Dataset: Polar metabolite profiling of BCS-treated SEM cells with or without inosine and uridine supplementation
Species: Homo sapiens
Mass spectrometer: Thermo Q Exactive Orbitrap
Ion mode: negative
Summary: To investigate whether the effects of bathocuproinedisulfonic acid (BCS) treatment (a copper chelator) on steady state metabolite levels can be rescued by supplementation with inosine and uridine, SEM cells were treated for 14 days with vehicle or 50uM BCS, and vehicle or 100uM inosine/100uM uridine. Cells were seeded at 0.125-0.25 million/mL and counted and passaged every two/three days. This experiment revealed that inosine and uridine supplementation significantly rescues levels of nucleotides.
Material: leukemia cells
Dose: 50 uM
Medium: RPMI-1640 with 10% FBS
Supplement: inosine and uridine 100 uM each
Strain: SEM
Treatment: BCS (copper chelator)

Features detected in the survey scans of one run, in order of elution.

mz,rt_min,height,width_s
149.098,0.09,2.7e4,13
179.011,0.16,2.7e4,90
141.022,0.16,2.6e4,24
108.023,0.16,2.4e4,8
192.024,0.16,2.1e4,19
294.904,0.18,2.2e4,20
105.937,0.18,2.1e4,13
94.984,0.20,3.2e4,17
174.956,0.20,2.5e4,17
106.042,0.22,2.3e5,11
136.053,0.22,3.3e4,12
111.058,0.22,2.3e4,13
110.037,0.22,2.2e4,14
125.901,0.24,3.3e4,16
139.011,0.24,3.2e4,10
295.885,0.24,3.1e4,29
112.989,0.26,1.2e5,14
288.950,0.26,2.5e4,18
169.015,0.26,2.2e4,32
190.037,0.26,2.1e4,17
269.101,0.28,2.7e4,24
112.000,0.30,3.0e4,95
119.036,0.30,2.1e4,14
88.040,0.32,2.4e4,48
103.040,0.32,2.0e4,7
99.045,0.34,2.0e4,17
194.047,0.36,2.3e4,19
229.994,0.36,2.1e4,7
149.037,0.38,2.6e4,23
197.978,0.38,2.3e4,23
114.938,0.38,2.1e4,10
237.077,0.38,2.0e4,25
241.145,0.42,2.4e4,55
139.011,0.44,3.1e4,10
108.023,0.44,2.5e4,19
138.021,0.46,6.6e5,13
157.015,0.46,3.0e4,93
94.977,0.46,2.4e4,10
173.047,0.46,2.4e4,38
130.052,0.46,2.2e4,37
161.047,0.48,2.5e4,49
214.072,0.48,2.4e4,85
145.088,0.50,2.5e4,30
141.093,0.50,2.4e4,8
312.008,0.50,2.3e4,7
94.984,0.50,2.2e4,6
139.053,0.50,2.0e4,16
186.105,0.50,2.0e4,11
138.021,0.52,6.8e5,7
473.282,0.52,7.7e4,5
368.317,0.52,2.3e4,23
694.960,0.52,2.2e4,43
127.016,0.52,2.2e4,23
211.135,0.52,2.0e4,10
380.976,0.54,2.7e4,32
141.022,0.54,2.5e4,10
125.902,0.54,2.3e4,6
227.129,0.54,2.1e4,32
179.047,0.54,2.0e4,7
123.029,0.56,2.3e4,16
112.989,0.58,1.0e5,13
380.862,0.58,2.4e4,18
172.026,0.60,2.0e4,30
106.042,0.62,1.3e5,7
244.906,0.62,2.1e4,25
388.969,0.62,2.1e4,19
112.989,0.64,1.1e5,17
338.974,0.64,2.4e4,11
165.998,0.64,2.0e4,11
84.951,0.66,2.4e4,30
94.978,0.66,2.3e4,7
174.956,0.66,2.0e4,24
139.011,0.68,3.0e4,38
260.929,0.68,2.2e4,42
185.004,0.68,2.0e4,38
330.980,0.70,2.9e4,92
94.996,0.70,2.6e4,79
94.984,0.70,2.4e4,24
151.995,0.70,2.1e4,11
707.144,0.70,1.9e4,20
153.993,0.72,2.0e4,18
127.041,0.76,2.6e4,85
209.003,0.76,2.3e4,6
197.098,0.76,2.3e4,10
155.011,0.76,2.0e4,6
138.021,0.78,6.6e5,19
192.024,0.78,2.6e4,34
169.015,0.78,2.5e4,14
103.040,0.78,2.0e4,13
594.963,0.80,2.9e4,96
183.103,0.80,2.8e4,56
260.918,0.80,2.4e4,54
395.000,0.80,2.1e4,24
644.961,0.82,2.0e4,28
132.058,0.84,4.1e4,16
398.958,0.84,2.8e4,38
148.053,0.84,2.5e4,32
241.029,0.84,2.3e4,25
163.063,0.84,2.3e4,11
73.017,0.86,2.7e4,64
309.916,0.86,2.5e4,23
97.041,0.86,2.4e4,19
299.259,0.88,2.7e4,38
190.037,0.88,2.2e4,44
141.022,0.90,3.8e4,24
164.985,0.90,2.6e4,48
102.056,0.90,2.1e4,10
123.029,0.90,2.0e4,8
120.058,0.92,2.5e4,20
309.153,0.92,2.3e4,14
368.317,0.92,2.3e4,14
108.023,0.92,2.0e4,7
766.543,0.94,2.1e4,30
145.088,0.96,2.3e4,18
124.053,0.96,2.2e4,19
149.037,0.96,2.0e4,22
108.046,0.96,2.0e4,6
396.970,0.98,8.2e4,8
92.026,0.98,2.5e4,32
213.114,0.98,2.0e4,28
106.042,1.00,1.6e5,5
130.016,1.00,2.4e4,7
260.928,1.00,2.2e4,16
76.988,1.00,2.1e4,20
500.151,1.00,2.0e4,23
388.969,1.02,2.5e4,23
325.168,1.02,2.4e4,13
191.109,1.02,2.4e4,26
192.031,1.02,2.0e4,18
279.233,1.04,2.6e4,52
165.998,1.04,2.2e4,55
103.040,1.04,2.2e4,18
155.987,1.04,2.0e4,32
112.989,1.06,1.2e5,7
179.996,1.06,2.2e4,11
151.995,1.06,2.1e4,30
215.093,1.06,2.0e4,14
155.019,1.08,2.9e4,49
380.977,1.08,2.5e4,46
302.928,1.08,2.2e4,19
206.047,1.08,2.1e4,26
285.271,1.10,2.4e4,18
169.088,1.12,3.2e4,49
227.129,1.12,2.3e4,43
297.047,1.12,2.0e4,7
228.161,1.14,7.8e4,96
130.052,1.14,2.5e4,36
210.973,1.14,2.2e4,13
112.989,1.16,1.1e5,6
380.906,1.16,3.1e4,92
223.029,1.16,3.0e4,17
190.016,1.16,2.3e4,37
166.958,1.16,2.2e4,26
242.221,1.16,2.1e4,14
141.022,1.18,4.0e4,30
211.098,1.21,3.0e4,53
325.166,1.21,2.3e4,8
126.906,1.21,2.3e4,60
115.008,1.23,2.7e4,85
282.252,1.23,2.3e4,46
197.978,1.25,2.4e4,6
185.003,1.27,1.9e4,10
110.037,1.29,2.8e4,7
99.045,1.29,2.2e4,31
92.026,1.29,2.2e4,24
270.207,1.29,2.0e4,49
106.042,1.31,1.4e5,7
199.008,1.31,2.8e4,54
750.548,1.31,2.4e4,32
186.105,1.31,2.4e4,57
133.042,1.31,2.2e4,12
167.000,1.31,2.0e4,14
200.003,1.33,2.8e4,84
337.184,1.33,2.4e4,40
88.040,1.33,2.1e4,24
141.093,1.35,3.1e4,43
164.985,1.35,2.6e4,22
184.962,1.35,2.4e4,38
229.145,1.37,2.3e4,5
124.053,1.37,2.1e4,11
227.185,1.37,2.0e4,24
132.058,1.41,4.4e4,6
186.114,1.41,3.8e4,85
215.129,1.41,2.9e4,16
201.078,1.41,2.6e4,38
215.093,1.41,2.5e4,19
197.098,1.43,2.0e4,12
311.296,1.45,2.4e4,28
314.168,1.45,2.1e4,10
143.036,1.47,2.6e4,91
241.145,1.47,2.3e4,18
319.899,1.47,2.1e4,10
138.021,1.49,6.7e5,8
129.021,1.49,4.5e5,39
183.103,1.49,3.0e4,22
544.965,1.49,2.8e4,77
139.011,1.49,2.3e4,18
111.010,1.51,2.4e5,52
458.909,1.51,3.6e4,93
200.174,1.51,2.7e4,91
